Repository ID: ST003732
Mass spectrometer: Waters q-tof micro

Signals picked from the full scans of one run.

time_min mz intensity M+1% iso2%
8.22 933.877 2.9e3 - -
8.22 894.803 1.4e3 - -
8.23 603.536 5.0e3 - -
8.23 858.774 2.0e3 - -
8.23 877.060 1.7e3 - -
8.23 877.113 1.4e3 - -
8.23 877.078 1.6e3 - -
8.23 836.779 1.5e3 - -
8.23 949.760 9.6e3 - -
8.24 874.724 2.9e3 - -
8.24 577.520 1.1e4 44 -
8.24 867.777 1.6e3 - -
8.24 907.857 3.3e3 - -
8.24 604.537 1.8e3 - -
8.24 605.549 1.4e3 - -
8.25 936.827 2.9e3 - -
8.25 992.865 2.3e3 - -
8.25 889.769 3.5e3 - -
8.25 968.868 1.8e3 - -
8.26 958.874 2.6e3 45 -
8.26 859.781 2.4e3 - -
8.27 845.701 1.2e4 62 24
8.27 936.838 3.2e3 - -
8.27 551.504 8.3e3 36 8
8.27 721.513 1.8e3 - -
8.27 537.522 1.5e3 51 -
8.27 858.786 5.8e3 52 -
8.28 937.836 2.2e3 - -
8.28 1019.945 1.9e3 - -
8.28 986.820 1.9e3 - -
8.28 863.786 1.5e3 - -
8.28 367.334 1.4e3 - -
8.28 673.591 8.3e3 53 -
8.28 257.225 1.5e3 - -
8.29 668.633 1.1e4 56 -
8.29 969.861 9.5e3 59 26
8.29 694.651 6.8e3 50 15
8.29 664.458 3.9e3 - -
8.29 998.905 2.0e3 - -
8.29 1020.953 1.9e3 - -
8.29 915.822 1.8e3 - -
8.30 161.133 4.8e3 16 -
8.30 338.342 4.5e3 - -
8.30 962.843 3.4e3 46 -
8.30 135.117 3.0e3 - -
8.30 243.211 2.7e3 - -
8.30 175.149 2.3e3 - -
8.30 203.180 1.6e3 - -
8.30 259.242 1.6e3 - -
8.30 233.227 1.5e3 - -
8.30 699.605 5.5e3 55 12
8.30 147.117 2.7e3 - -
8.30 149.133 2.3e3 - -
8.30 1011.842 1.5e3 - -
8.31 189.164 1.8e3 - -
8.31 998.889 1.6e3 88 -
8.31 985.821 6.4e3 74 -
8.31 925.757 2.3e3 33 -
8.31 817.761 2.0e3 - -
8.32 982.872 1.0e4 43 21
8.32 1006.880 8.9e3 - -
8.32 839.746 5.6e3 35 -
8.32 726.623 2.7e3 32 -
8.32 834.791 1.1e4 65 -
8.32 383.329 2.0e3 - -
8.32 175.147 1.5e3 - -
8.32 1021.887 2.6e3 73 -
8.33 921.790 7.3e3 - -
8.33 720.665 6.6e3 - -
8.33 725.621 5.3e3 - -
8.33 840.804 2.4e3 - -
8.33 830.719 2.1e3 - -
8.33 1007.882 6.9e3 65 -
8.33 721.670 5.3e3 - -
8.33 962.830 2.3e3 - -
8.33 1066.927 1.7e3 - -
8.33 860.807 6.7e3 79 55
8.33 995.875 6.6e3 70 29
8.33 840.760 5.1e3 - -
8.33 814.734 3.7e3 - -
8.33 875.814 2.2e3 - -
8.33 288.922 1.6e3 - -
8.34 975.778 1.0e4 58 -
8.34 843.750 5.0e3 - -
8.34 922.794 4.8e3 - -
8.34 535.509 4.8e3 - -
8.34 849.799 2.9e3 - -
8.34 859.719 2.3e3 - -
8.34 829.714 4.2e3 - -
8.34 563.540 4.2e3 46 -
8.34 871.747 3.6e3 - -
8.34 1011.834 2.5e3 - -
8.34 863.801 1.8e3 - -
8.34 920.852 1.6e3 - -
8.34 860.712 1.5e3 39 -
8.34 939.767 1.5e3 - -
8.34 813.730 6.9e3 - -
8.34 912.751 5.7e3 - -
8.34 839.740 4.6e3 - -
8.34 958.895 1.8e3 - -
8.35 808.776 9.7e3 55 27
8.35 537.524 4.8e3 - -
8.35 746.680 3.2e3 63 -
8.35 791.749 2.7e3 47 -
8.35 830.703 1.7e3 49 -
8.35 536.508 1.7e3 - -
8.35 1002.794 2.6e3 - -
8.35 923.809 1.5e3 - -
8.36 911.747 9.6e3 - -
8.36 950.765 6.7e3 - -
8.36 1032.893 3.9e3 63 -
8.36 836.798 3.5e3 - -
8.36 913.749 2.6e3 - -
8.36 915.778 2.1e3 - -
8.36 887.738 2.0e3 - -
8.36 1012.839 1.9e3 - -
8.36 509.493 3.8e3 43 9
8.36 1033.894 2.9e3 - -
8.36 937.845 2.2e3 - -
8.36 1027.813 1.8e3 - -
8.36 782.759 3.2e3 54 -
8.36 875.823 2.3e3 - -
8.37 1066.914 4.4e3 73 26
8.37 937.762 4.4e3 62 -
8.37 787.715 3.9e3 44 -
8.37 887.820 2.4e3 74 -
8.37 803.690 2.1e3 - -
8.37 889.762 1.9e3 - -
8.37 538.527 1.6e3 - -
8.37 885.732 1.1e4 52 21
8.37 1001.790 4.0e3 - -
8.37 867.804 2.9e3 - -
8.37 856.730 2.7e3 - -
8.37 1040.897 6.5e3 74 29
8.37 772.696 5.7e3 56 19
8.37 945.876 1.8e3 - -
8.38 875.814 1.9e3 - -
8.38 777.648 1.7e3 51 -
8.38 1034.898 1.4e3 - -
8.39 843.740 5.4e3 63 18
8.39 968.864 4.0e3 - -
8.39 941.800 2.4e3 - -
8.39 975.805 2.3e3 - -
8.39 1011.830 2.1e3 - -
8.39 970.855 2.1e3 - -
8.39 1021.910 1.5e3 - -
8.39 957.761 1.5e3 - -
8.39 908.767 3.7e3 - -
8.39 859.715 3.7e3 58 28
8.39 947.800 3.2e3 - -
8.40 878.830 3.5e3 - -
8.40 931.753 2.4e3 - -
8.40 962.850 1.8e3 - -
8.40 915.773 2.8e3 - -
8.41 924.744 1.9e3 - -
8.41 867.765 1.6e3 - -
8.41 883.755 1.5e3 - -
8.41 918.788 2.6e3 - -
8.41 963.775 2.0e3 - -
8.41 881.736 1.9e3 83 -
8.41 933.867 1.9e3 - -
8.41 867.783 1.8e3 40 -
8.41 877.800 1.7e3 - -
8.41 911.823 3.9e3 - -
8.41 938.861 2.0e3 - -
8.41 948.808 1.9e3 - -
8.42 953.859 2.4e3 - -
8.42 722.505 1.7e3 - -
8.42 892.837 1.7e3 - -
8.42 837.815 1.6e3 - -
8.42 863.833 1.6e3 - -
8.42 912.834 9.3e3 63 24
8.42 942.847 8.0e3 - -
8.42 933.774 7.3e3 - -
8.42 983.869 2.7e3 - -
8.43 944.834 2.2e3 - -
8.43 839.793 1.4e3 - -
8.44 886.824 8.2e3 62 21
8.44 963.807 2.7e3 - -
8.44 994.883 1.8e3 - -
8.44 891.775 3.9e3 39 -
8.44 848.804 2.0e3 71 -
8.44 326.379 1.4e3 - -
8.45 916.838 5.0e3 - -
8.45 977.793 5.8e3 66 22
8.45 943.832 3.1e3 - -
8.47 997.895 3.5e3 - -
8.47 664.461 2.7e3 - -
8.47 985.885 1.8e3 - -
8.47 938.849 5.1e3 79 -
8.47 960.891 4.0e3 31 -
8.47 605.551 2.8e3 - -
8.47 822.792 1.8e3 54 -
8.47 987.833 3.0e3 - -
8.47 577.521 2.6e3 - -
8.47 1033.902 2.6e3 - -
8.48 886.780 2.1e3 - -
8.48 411.399 1.7e3 29 -
8.48 960.848 1.6e3 - -
8.49 998.895 2.3e3 - -
8.49 860.807 2.1e3 - -
8.49 367.337 1.6e3 - -
8.49 578.521 1.5e3 - -
8.49 997.921 1.4e3 52 -
8.49 577.514 2.0e3 - -
8.49 914.852 1.6e3 - -
8.49 960.824 1.5e3 - -
8.50 917.799 2.1e3 - -
8.50 579.536 4.2e3 37 -
8.50 861.801 1.8e3 - -
8.50 1009.901 5.6e3 - -
8.50 882.836 4.8e3 - -
8.51 551.508 2.6e3 - -
8.51 834.798 1.7e3 - -
8.52 1008.899 7.3e3 - -
8.52 1003.806 3.0e3 69 -
8.52 1029.819 1.8e3 - -
8.52 577.529 1.7e3 - -
8.52 722.515 1.5e3 - -
8.52 239.149 1.5e3 - -
8.52 987.839 4.1e3 - -
8.52 947.873 1.9e3 - -
8.53 1013.853 2.6e3 - -
8.53 1029.826 2.1e3 87 -
8.53 979.800 2.1e3 - -
8.53 1023.908 1.7e3 - -
8.54 961.822 7.7e3 66 -
8.54 972.886 3.2e3 - -
8.54 1003.820 3.0e3 - -
8.54 1061.934 1.7e3 - -
8.54 383.335 1.4e3 - -
8.54 708.514 1.6e3 - -
8.54 1039.855 1.4e3 - -
8.55 903.850 4.5e3 - -
8.55 988.843 2.7e3 - -
8.55 985.897 2.6e3 - -
8.55 940.780 2.2e3 - -
8.55 589.557 4.4e3 49 -
8.55 1034.911 4.3e3 74 44
8.55 890.845 4.2e3 41 -
8.56 1034.917 4.8e3 66 -
8.56 939.780 3.7e3 - -
8.56 889.838 3.6e3 - -
8.56 845.800 3.0e3 62 -
8.56 970.884 2.7e3 - -
8.56 949.824 2.7e3 55 -
8.56 701.614 1.6e3 55 -
8.56 944.866 6.9e3 - -
8.56 696.668 2.4e3 48 -
8.56 1060.930 1.9e3 - -
8.56 701.625 1.4e3 - -
8.56 888.839 4.0e3 - -
8.56 577.521 1.8e3 52 -
8.56 887.749 1.7e3 - -
8.56 937.816 1.5e3 - -
8.57 871.781 3.0e3 - -
8.57 664.458 2.6e3 - -
8.57 936.797 2.1e3 - -
8.57 722.680 1.9e3 - -
8.57 697.667 1.4e3 - -
8.57 819.784 7.7e3 59 12
8.57 923.807 6.0e3 65 27
8.58 877.836 8.1e3 - -
8.58 885.761 1.5e3 - -
8.58 1014.856 2.1e3 - -
8.58 821.791 1.4e3 - -
8.58 864.833 7.6e3 45 -
8.58 769.633 1.5e3 - -
8.59 748.698 5.0e3 56 14
8.59 891.834 1.5e3 - -
8.59 921.864 1.5e3 - -
8.59 753.654 2.3e3 77 -
8.60 913.766 4.7e3 46 -
8.60 912.839 1.7e3 - -
8.60 996.901 1.7e3 - -
8.60 897.790 7.0e3 56 24
8.60 793.766 6.1e3 63 12
8.60 839.819 2.5e3 - -
8.60 565.555 3.8e3 36 -
8.60 913.757 2.8e3 76 -
8.60 774.712 2.6e3 - -
8.60 551.509 2.3e3 30 -
8.61 831.722 9.1e3 53 19
8.61 851.819 5.6e3 - -
8.61 903.839 1.9e3 - -
8.61 971.869 1.7e3 - -
8.61 871.775 3.8e3 54 -
8.61 915.856 2.5e3 - -
8.61 920.833 2.0e3 - -
8.61 883.791 1.7e3 - -
8.61 866.822 8.3e3 - -
8.61 868.810 3.5e3 - -
8.61 775.716 1.8e3 - -
8.62 887.753 2.6e3 - -
8.62 195.123 1.4e3 - -
8.62 920.798 1.4e3 - -
8.62 935.790 3.0e3 - -
8.64 945.834 2.8e3 - -
8.64 940.869 2.3e3 - -
8.64 890.855 1.9e3 - -
8.64 961.809 2.7e3 58 -
8.64 894.801 1.7e3 - -
8.64 815.735 1.6e3 - -
8.64 1015.875 1.6e3 - -
8.65 186.222 1.8e3 - -
8.65 722.511 1.9e3 - -
8.65 908.869 1.5e3 - -
8.65 999.906 4.7e3 59 21
8.65 1005.825 4.3e3 - -
8.65 941.863 1.9e3 - -
8.66 935.775 1.7e3 - -
8.66 1007.828 1.5e3 42 -
8.66 979.810 1.1e4 68 -
8.66 985.898 1.0e4 55 -
8.66 989.852 4.6e3 75 32
8.66 919.816 2.4e3 - -
8.66 1031.835 2.0e3 68 -
8.66 1025.920 1.7e3 - -
8.66 326.380 1.5e3 - -
8.66 966.868 1.5e3 - -
8.67 973.891 7.9e3 76 29
8.67 914.853 3.8e3 78 -
8.67 1006.826 3.2e3 - -
8.67 965.845 2.9e3 - -
8.67 1016.871 1.9e3 66 -
8.67 920.816 1.6e3 - -
8.67 881.825 1.4e3 - -
8.67 1060.924 1.9e3 - -
8.68 186.222 2.0e3 - -
8.68 949.870 1.5e3 - -
8.68 1010.911 6.5e3 73 40
8.69 850.819 2.0e3 - -
8.69 708.501 1.5e3 - -
8.69 1062.943 2.6e3 75 -
8.69 935.877 5.1e3 35 -
8.69 999.892 2.1e3 - -
8.69 1088.953 1.8e3 67 40
8.69 855.776 1.6e3 55 -
8.70 1034.911 2.1e3 - -
8.70 1038.927 1.4e3 63 -
8.70 947.877 1.1e4 65 24
8.70 1088.963 1.5e3 - -
8.70 940.872 1.5e3 - -
8.71 367.334 1.6e3 - -
8.71 1035.919 1.6e3 - -
8.71 1041.868 1.7e3 73 -
8.72 1063.939 2.2e3 49 -
8.72 888.831 1.7e3 - -
8.72 1089.966 1.6e3 - -
8.72 1036.928 5.1e3 81 -
8.72 904.770 2.3e3 - -
8.72 1041.881 1.9e3 63 -
8.72 1006.839 1.5e3 - -
8.72 921.860 8.4e3 75 26
8.72 904.788 1.6e3 - -
8.73 1057.852 2.1e3 81 -
8.74 1032.843 1.8e3 - -
8.74 1038.934 1.6e3 47 -
8.75 1011.906 2.7e3 - -
8.75 1015.862 2.2e3 - -
8.75 979.822 2.4e3 - -
8.75 938.806 1.4e3 - -
8.75 972.896 3.0e3 - -
8.76 1031.841 2.1e3 - -
8.76 1036.912 2.3e3 75 37
8.76 967.813 2.1e3 40 -
8.76 946.880 4.2e3 - -
8.76 1037.957 1.5e3 - -
8.76 968.807 1.5e3 - -
8.77 890.853 3.5e3 - -
8.77 933.880 1.6e3 - -
8.77 1036.931 3.4e3 - -
8.77 895.814 3.2e3 77 27
8.77 951.836 2.1e3 - -
8.77 932.852 1.9e3 - -
8.77 941.795 1.6e3 69 -
8.77 1141.997 1.4e3 - -
8.78 1005.830 1.5e3 - -
8.78 1062.956 1.6e3 - -
8.79 895.802 2.2e3 - -
8.79 925.814 1.9e3 63 -
8.79 926.837 1.7e3 - -
8.79 1042.885 1.6e3 - -
8.79 885.771 9.8e3 - -
8.79 906.862 4.8e3 - -
8.79 905.868 4.7e3 - -
8.79 920.864 4.4e3 - -
8.79 891.854 4.2e3 70 -
8.79 887.777 2.7e3 - -
8.80 591.572 5.4e3 46 -
8.80 921.862 4.2e3 - -
8.80 847.813 3.3e3 63 20
8.80 1011.913 2.4e3 - -
8.81 750.714 1.5e3 61 -
8.81 866.847 4.6e3 45 -
8.82 859.751 1.1e4 55 -
8.82 895.840 3.2e3 - -
8.82 879.849 5.7e3 - -
8.82 821.794 5.0e3 72 20
8.82 894.849 2.9e3 - -
